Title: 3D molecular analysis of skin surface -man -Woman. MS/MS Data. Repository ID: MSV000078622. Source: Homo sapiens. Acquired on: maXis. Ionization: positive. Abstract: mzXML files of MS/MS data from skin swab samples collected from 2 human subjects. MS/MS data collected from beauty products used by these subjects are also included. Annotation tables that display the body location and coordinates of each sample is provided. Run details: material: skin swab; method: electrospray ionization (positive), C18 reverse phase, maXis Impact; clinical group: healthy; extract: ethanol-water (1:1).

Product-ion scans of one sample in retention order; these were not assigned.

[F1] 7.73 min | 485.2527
```text
140.8922:0.13
173.0778:0.12
247.1349:0.11
279.8186:0.16
359.1993:0.13
467.3447:0.16
482.3609:0.20
483.2914:0.12
483.4257:0.16
485.2547:1.00
```

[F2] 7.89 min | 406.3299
```text
109.9387:0.08
133.0868:0.15
195.1191:0.09
222.8513:0.08
313.2054:0.14
314.1219:0.10
321.2067:0.09
359.2103:0.08
360.3279:0.08
406.3281:1.00
```

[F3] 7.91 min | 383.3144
```text
196.9279:0.05
241.1610:0.06
300.1916:0.06
309.1890:0.05
320.3786:0.06
338.3490:0.18
339.3520:0.07
346.0148:0.07
381.2978:0.12
383.3124:1.00
```

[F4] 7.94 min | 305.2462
```text
185.7817:0.55
248.2437:0.70
258.0725:0.59
265.2483:0.16
267.2162:0.45
281.1719:0.52
299.8849:0.58
303.1165:0.61
303.1438:1.00
305.2482:0.65
```

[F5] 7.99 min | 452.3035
```text
177.1097:0.23
324.8938:0.23
381.2928:0.37
411.2312:0.22
412.2287:0.22
417.8117:0.33
437.3419:0.25
449.7865:0.25
450.2974:0.22
452.3026:1.00
```

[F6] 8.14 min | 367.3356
```text
91.0548:0.38
97.0650:0.34
132.0968:0.38
159.1111:0.48
193.0316:0.31
261.2570:0.31
280.2514:0.31
365.1445:0.64
365.3014:0.30
367.3354:1.00
```

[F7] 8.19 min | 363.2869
```text
82.0225:0.27
148.8225:0.26
250.0875:0.25
264.1633:0.25
269.8741:0.27
315.2162:0.32
348.2394:0.36
358.4223:0.26
361.1641:0.30
363.2857:1.00
```

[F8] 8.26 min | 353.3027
```text
113.0785:0.09
129.0765:0.11
135.0086:0.09
205.1619:0.07
218.1701:0.07
307.2603:0.09
309.1610:0.08
313.2907:0.22
351.2909:0.11
353.3024:1.00
```

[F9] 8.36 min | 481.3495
```text
201.9986:0.05
309.9911:0.05
369.7848:0.05
377.9352:0.04
398.3421:0.05
416.2388:0.05
423.3175:0.05
439.1376:0.05
479.3333:0.04
481.3504:1.00
```

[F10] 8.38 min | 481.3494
```text
130.1575:0.08
173.0726:0.09
287.9705:0.10
349.0091:0.08
375.1932:0.10
416.0928:0.11
439.2879:0.10
460.8535:0.09
478.6852:0.09
481.3501:1.00
```

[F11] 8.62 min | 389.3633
```text
121.0274:0.46
127.1471:0.85
137.1306:0.52
141.1615:0.46
197.2236:0.92
255.2692:1.00
256.2850:0.71
285.1773:0.58
296.3077:0.48
313.3124:0.77
```

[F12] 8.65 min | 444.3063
```text
161.0130:0.08
244.2959:0.10
313.0330:0.08
376.9793:0.10
399.0057:0.08
433.8112:0.09
441.2551:0.08
441.3257:0.08
442.1246:0.10
444.3060:1.00
```

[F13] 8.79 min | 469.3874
```text
191.0981:0.05
192.0127:0.08
265.9579:0.05
296.9007:0.05
338.3280:0.05
380.1786:0.05
399.1607:0.05
418.4220:0.06
465.1485:0.07
469.3860:1.00
```

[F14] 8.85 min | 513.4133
```text
244.9682:0.04
294.9390:0.06
374.0374:0.04
392.1025:0.04
456.4120:0.04
469.2352:0.04
490.9020:0.04
510.8408:0.05
511.2161:0.04
513.4115:1.00
```

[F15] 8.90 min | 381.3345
```text
226.9944:0.20
238.9471:0.22
244.9995:0.12
256.9324:0.13
312.9979:0.15
314.9973:0.16
315.1106:0.15
364.2867:0.22
379.2170:0.12
381.3345:1.00
```

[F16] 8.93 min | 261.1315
```text
91.9898:0.09
122.0961:0.10
129.0517:0.10
214.9572:0.06
231.2890:0.01
259.0723:0.14
259.1062:0.08
259.1350:0.09
261.1299:1.00
```

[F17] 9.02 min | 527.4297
```text
270.2697:0.51
282.9364:0.62
333.8182:0.63
399.2797:0.57
417.9211:0.52
521.3628:0.52
524.3870:0.68
524.4210:0.58
525.2919:1.00
525.8303:0.64
```

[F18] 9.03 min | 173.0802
```text
83.9899:0.10
127.0786:0.01
129.0945:0.15
158.9185:0.09
171.1402:0.09
173.0783:1.00
```

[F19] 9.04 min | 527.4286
```text
209.0432:0.12
218.9149:0.11
257.1880:0.16
321.2419:0.11
333.1794:0.12
404.8397:0.13
441.2052:0.12
501.8148:0.12
525.2838:0.12
527.4318:1.00
```

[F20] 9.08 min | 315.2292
```text
122.1052:0.10
173.8646:0.15
204.0466:0.08
221.9142:0.09
247.0229:0.15
259.8539:0.11
275.1811:0.09
280.0657:0.08
299.2690:0.09
315.2251:1.00
```

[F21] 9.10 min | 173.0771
```text
146.0896:0.06
158.0946:0.01
159.8512:0.07
165.1740:0.10
171.0904:0.06
173.0791:1.00
```

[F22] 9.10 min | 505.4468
```text
127.1472:0.68
135.0275:0.56
197.2261:1.00
255.2690:0.58
313.3066:0.67
347.1792:0.65
371.3565:0.57
461.0168:0.64
502.3523:0.57
503.3500:0.62
```

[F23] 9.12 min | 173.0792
```text
107.9634:0.10
120.0510:0.13
123.8931:0.08
130.0193:0.10
130.0669:0.09
139.1826:0.10
146.0920:0.10
154.0173:0.08
159.0847:0.13
173.0789:1.00
```

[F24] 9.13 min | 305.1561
```text
191.1918:0.16
246.9916:0.19
249.0917:0.19
303.1053:0.36
303.1376:0.20
303.1757:0.25
305.1577:1.00
```

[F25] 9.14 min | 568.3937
```text
94.9493:0.66
284.2948:0.58
297.2444:1.00
315.0123:0.76
362.9061:0.63
363.9571:0.77
430.8369:0.58
483.3654:0.66
544.7750:0.74
566.2931:0.68
```

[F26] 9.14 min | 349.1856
```text
112.9159:0.18
125.9887:0.15
151.1066:0.17
248.1439:0.19
301.9328:0.18
307.2751:0.18
327.3672:0.17
347.1323:0.22
347.2533:0.19
349.1824:1.00
```

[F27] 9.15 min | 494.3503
```text
304.9977:0.94
311.1738:0.80
340.0186:0.73
359.0190:0.82
369.0588:0.78
407.1458:0.86
458.7589:0.84
471.3296:0.78
492.4080:0.78
494.3569:1.00
```

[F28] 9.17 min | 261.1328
```text
117.0151:0.07
122.0940:0.06
219.1474:0.07
235.2239:0.06
259.0712:0.10
259.1029:0.05
261.1313:1.00
```

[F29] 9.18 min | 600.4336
```text
120.1292:0.65
173.1557:1.00
214.1544:0.79
231.1994:0.83
251.1911:0.59
272.1973:0.74
301.2128:0.76
359.0333:0.72
447.3038:0.62
597.3822:0.79
```

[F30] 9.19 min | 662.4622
```text
150.0171:0.28
372.1692:0.26
410.7672:0.29
594.3836:0.29
627.8760:0.30
659.4825:0.33
660.1011:0.37
660.4047:0.31
660.5601:0.43
662.4619:1.00
```

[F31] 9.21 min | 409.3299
```text
135.0097:0.22
164.0349:0.28
184.8904:0.23
219.0707:0.18
270.9831:0.19
371.1602:0.17
394.3484:0.22
407.1611:0.21
407.2615:0.21
409.3282:1.00
```

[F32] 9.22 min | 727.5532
```text
697.7409:0.20
700.2192:0.18
709.7150:0.18
712.0445:0.18
712.1454:0.20
713.8194:0.20
724.4776:0.24
725.4232:0.20
725.8458:0.22
727.5507:1.00
```

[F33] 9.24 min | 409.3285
```text
135.0018:0.43
156.1360:0.11
176.0254:0.12
270.9821:0.25
281.0484:0.12
286.1226:0.19
317.9503:0.14
344.1147:0.12
407.1924:0.15
409.3298:1.00
```

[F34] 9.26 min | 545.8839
```text
135.0085:0.66
210.1810:0.39
270.9214:0.36
287.0523:0.30
396.3384:0.30
474.9410:0.42
503.2576:0.33
543.3251:0.46
543.3884:0.38
545.8848:1.00
```

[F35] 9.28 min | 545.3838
```text
270.9756:0.19
285.0697:0.16
406.9551:0.17
435.0596:0.20
437.2751:0.19
485.6815:0.17
542.3173:0.19
542.9167:0.31
543.3877:0.30
545.3780:1.00
```

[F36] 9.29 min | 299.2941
```text
116.0631:0.80
213.0299:0.30
215.0563:0.73
229.0228:0.71
250.9697:1.00
269.2402:0.61
284.2973:0.59
289.2280:0.54
297.2025:0.75
297.2333:0.59
```

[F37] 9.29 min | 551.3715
```text
135.0015:0.80
282.2774:0.53
325.9599:0.65
425.9051:0.58
469.2264:0.64
487.9738:0.67
502.2418:0.55
512.8231:0.55
549.3603:1.00
549.4986:0.76
```

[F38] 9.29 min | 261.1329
```text
123.0833:0.06
148.0151:0.08
246.1064:0.06
254.2245:0.08
258.9587:0.06
259.0736:0.14
259.1157:0.05
261.1307:1.00
```

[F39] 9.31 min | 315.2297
```text
77.8887:0.63
87.8642:1.00
165.0279:0.56
189.0240:0.56
233.7944:0.51
245.0805:0.49
270.2930:0.67
295.3254:0.35
313.2236:0.95
313.2515:0.81
```

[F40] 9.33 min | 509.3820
```text
132.9882:0.07
135.0017:0.06
270.9728:0.07
385.1424:0.06
420.0030:0.06
466.1577:0.05
485.3308:0.06
507.1916:0.09
507.3260:0.14
509.3836:1.00
```

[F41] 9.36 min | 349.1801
```text
145.1762:0.06
218.1755:0.14
220.0610:0.15
257.0051:0.11
283.0633:0.14
306.2732:0.14
347.1182:0.11
347.1815:0.26
347.2591:0.11
349.1820:1.00
```

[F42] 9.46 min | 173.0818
```text
95.9504:0.07
113.0827:0.09
117.0579:0.08
132.0670:0.10
139.9863:0.09
146.0963:0.12
148.1361:0.10
155.0583:0.08
161.1164:0.07
173.0786:1.00
```

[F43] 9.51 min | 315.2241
```text
157.0497:0.12
159.9865:0.16
184.1276:0.15
184.1708:0.14
215.0824:0.13
249.9048:0.11
285.1332:0.13
313.1382:0.17
313.3190:0.12
315.2242:1.00
```

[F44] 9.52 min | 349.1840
```text
135.0015:0.15
146.9900:0.17
199.0474:0.15
218.1756:0.17
298.2185:0.06
345.6589:0.13
347.0850:0.15
347.1609:0.18
349.1800:1.00
```

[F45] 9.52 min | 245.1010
```text
163.9631:0.18
175.0309:0.05
184.8818:0.22
242.0918:0.17
243.0744:0.20
243.1209:0.19
245.0983:1.00
```

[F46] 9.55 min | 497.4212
```text
158.9659:0.56
169.1953:0.48
226.9518:1.00
277.2039:0.40
294.9410:0.38
452.2875:0.41
458.9315:0.42
487.8629:0.51
495.3822:0.45
495.7544:0.38
```

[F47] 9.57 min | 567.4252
```text
84.0266:0.07
164.9223:0.09
200.8998:0.15
226.9517:0.08
318.2273:0.07
362.9308:0.16
430.2249:0.07
430.9203:0.09
435.4130:0.07
567.4227:1.00
```

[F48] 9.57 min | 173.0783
```text
146.0869:0.10
148.9829:0.16
171.0805:0.14
173.0786:1.00
```

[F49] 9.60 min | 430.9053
```text
158.9639:0.33
196.2054:0.35
213.1114:0.30
226.9513:1.00
294.9399:0.68
296.9662:0.27
363.9376:0.27
428.3365:0.27
429.1677:0.27
429.2342:0.30
```

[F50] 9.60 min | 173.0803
```text
85.0183:0.05
116.0676:0.07
133.0756:0.05
135.1036:0.06
160.1002:0.05
173.0789:1.00
```

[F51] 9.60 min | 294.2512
```text
77.0864:0.12
112.1072:0.15
158.0143:0.09
158.9596:0.18
160.1331:1.00
160.2110:0.05
161.1369:0.31
```

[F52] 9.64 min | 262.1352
```text
134.9670:0.24
163.1412:0.04
203.0606:0.30
224.8046:0.32
231.1208:0.33
257.1587:0.24
260.1611:0.30
262.1358:1.00
```

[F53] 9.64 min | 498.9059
```text
226.9505:1.00
255.2155:0.55
294.9271:0.48
297.9818:0.52
301.0887:0.52
331.1111:0.49
362.9278:0.52
496.2531:0.53
496.3510:0.49
497.2989:0.61
```

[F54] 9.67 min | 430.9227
```text
158.9687:0.28
219.1029:0.27
226.9562:1.00
253.3114:0.28
259.1669:0.33
294.9355:0.28
338.3242:0.35
362.9261:0.61
382.8958:0.30
429.3177:0.39
```

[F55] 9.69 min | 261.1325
```text
160.1151:0.07
201.1706:0.09
214.9513:0.06
259.0868:0.07
259.1069:0.09
259.1766:0.06
261.1305:1.00
```

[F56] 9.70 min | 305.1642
```text
182.7827:0.66
190.9001:0.78
232.0932:0.41
259.1158:0.57
281.0516:0.50
303.1047:0.60
303.1610:1.00
```

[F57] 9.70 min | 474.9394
```text
133.9769:0.30
134.9971:0.23
138.0037:0.25
268.0334:0.26
270.9808:1.00
339.0166:0.29
371.1983:0.32
472.2549:0.32
473.2291:0.24
473.3396:0.94
```

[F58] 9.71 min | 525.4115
```text
129.9825:0.23
233.1676:0.28
349.1759:0.24
469.2520:0.29
504.6709:0.35
523.2787:0.28
523.3505:0.28
523.4689:0.40
523.6647:0.27
525.4099:1.00
```

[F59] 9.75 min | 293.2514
```text
101.8904:0.24
140.1019:0.24
158.9634:0.31
160.1324:1.00
176.9720:0.21
226.9539:0.22
227.1444:0.21
233.1254:0.21
250.1508:0.24
291.1369:0.23
```

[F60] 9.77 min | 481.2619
```text
135.0020:0.29
268.9633:0.25
273.0588:0.27
306.8912:0.24
313.9921:0.25
345.9155:0.24
349.1843:0.25
395.2228:0.29
461.3199:0.24
481.2668:1.00
```

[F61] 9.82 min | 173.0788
```text
100.0744:0.15
156.1335:0.09
159.0718:0.12
160.9701:0.09
173.0791:1.00
```

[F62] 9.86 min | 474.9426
```text
121.0097:0.31
200.9530:0.44
265.9614:0.30
268.9623:0.33
270.8489:0.32
270.9756:1.00
272.9854:0.31
404.4659:0.35
473.2960:0.45
473.3297:0.54
```

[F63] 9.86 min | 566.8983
```text
175.1257:0.42
226.9501:0.38
270.9800:0.57
294.9384:0.46
362.9240:1.00
430.9122:0.42
519.1833:0.31
547.3446:0.35
565.2189:0.52
565.3798:0.38
```

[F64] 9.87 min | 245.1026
```text
123.9989:0.90
135.0015:0.92
158.9660:1.00
163.1512:0.94
173.8480:0.12
188.0534:0.87
```

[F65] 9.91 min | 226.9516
```text
129.9507:0.12
153.8068:0.80
156.0611:0.69
158.9649:0.86
159.0263:0.37
168.8359:1.00
171.0907:0.57
184.9848:0.65
212.1242:0.86
225.1149:0.90
```

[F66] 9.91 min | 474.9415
```text
135.0035:0.35
270.9759:1.00
278.9300:0.20
282.9530:0.19
303.0983:0.23
406.9635:0.29
410.9522:0.20
446.3019:0.22
473.1982:0.32
473.3428:0.71
```

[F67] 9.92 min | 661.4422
```text
243.1863:0.38
265.9713:0.39
632.6866:0.41
641.1752:0.38
646.1487:0.45
658.3525:0.41
659.2618:0.49
659.3691:0.42
659.6587:0.43
661.4498:1.00
```

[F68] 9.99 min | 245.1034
```text
107.9623:0.22
175.0364:0.17
200.1499:0.18
243.0405:0.14
243.0782:0.22
245.0999:1.00
```

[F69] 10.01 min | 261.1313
```text
205.0904:0.50
225.1178:0.17
259.0902:0.35
261.1273:1.00
```

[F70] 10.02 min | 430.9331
```text
127.9620:0.27
219.0795:0.26
226.9514:1.00
235.0650:0.34
292.0341:0.28
296.2016:0.26
341.0682:0.26
386.7807:0.37
429.1744:0.31
429.3274:0.37
```

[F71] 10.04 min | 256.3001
```text
112.8925:0.20
122.0786:0.28
122.9221:0.40
177.1309:0.41
191.0433:0.26
211.1402:0.06
214.1994:0.04
256.2979:1.00
```

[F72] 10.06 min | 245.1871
```text
126.8521:0.05
188.9691:0.04
243.1213:0.29
245.1871:1.00
```

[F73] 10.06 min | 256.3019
```text
86.9561:1.00
150.0097:0.71
195.0999:0.65
198.7783:0.49
245.2236:0.11
```

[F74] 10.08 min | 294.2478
```text
78.9940:0.23
115.0725:0.25
119.0323:0.33
124.9184:0.23
158.9661:0.41
160.1317:1.00
177.0196:0.30
251.1212:0.15
294.2456:0.28
```

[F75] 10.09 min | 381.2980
```text
167.1054:0.24
177.0250:0.22
291.0352:0.23
294.9084:0.21
315.0294:0.43
333.2045:0.23
378.1869:0.33
379.3302:0.35
379.3567:0.21
381.2986:1.00
```

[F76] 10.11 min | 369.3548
```text
97.9632:0.98
147.1183:0.98
177.0197:1.00
217.1837:0.71
273.2558:0.80
304.1010:0.89
304.9728:1.00
321.1381:0.98
324.3309:0.96
327.3019:0.96
```
